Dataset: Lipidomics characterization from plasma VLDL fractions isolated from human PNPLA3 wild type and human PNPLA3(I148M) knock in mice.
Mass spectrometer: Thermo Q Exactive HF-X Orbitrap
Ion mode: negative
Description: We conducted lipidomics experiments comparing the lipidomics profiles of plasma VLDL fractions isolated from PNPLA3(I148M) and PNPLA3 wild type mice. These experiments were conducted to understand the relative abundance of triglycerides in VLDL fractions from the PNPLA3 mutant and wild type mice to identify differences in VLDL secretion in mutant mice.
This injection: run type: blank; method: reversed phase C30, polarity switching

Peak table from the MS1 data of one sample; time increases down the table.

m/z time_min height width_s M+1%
325.0544 1.49 4.6e4 4 -
335.8917 1.49 4.5e4 13 -
212.9789 1.54 5.4e4 4 -
248.9494 1.55 1.4e5 25 -
229.0079 1.57 6.5e4 13 -
204.9564 1.57 6.1e4 78 -
249.0092 1.58 8.1e4 7 -
624.8593 1.58 6.3e4 44 -
249.9639 1.58 5.7e4 6 -
312.9194 1.58 4.6e4 28 -
362.8757 1.60 1.6e5 4 -
285.9092 1.60 1.5e5 4 -
424.8884 1.60 1.3e5 4 -
257.9394 1.60 9.8e4 14 -
227.9063 1.60 6.2e4 29 -
272.8988 1.60 6.1e4 35 -
247.7958 1.60 5.8e4 16 -
392.8198 1.60 5.7e4 22 -
250.1590 1.61 4.8e4 27 -
224.8033 1.61 4.7e4 25 -
244.0553 1.61 4.7e4 22 -
202.9178 1.64 3.8e4 14 -
289.0874 1.66 1.3e5 7 -
225.9082 1.68 1.2e5 14 -
272.8988 1.68 6.0e4 49 -
346.9971 1.68 4.9e4 6 -
239.9028 1.70 7.3e4 14 -
248.7300 1.70 6.7e4 18 -
371.8765 1.70 5.8e4 26 -
294.9539 1.70 5.0e4 7 -
550.9448 1.70 5.0e4 37 -
356.8885 1.72 5.9e4 7 -
212.9789 1.72 4.4e4 28 -
576.8819 1.76 5.0e4 5 -
844.9468 1.76 4.8e4 11 -
249.9634 1.76 4.5e4 8 -
230.0415 1.77 3.9e4 9 -
514.9218 1.79 3.9e4 6 -
221.8005 1.80 5.1e4 13 -
472.9108 1.80 4.2e4 13 -
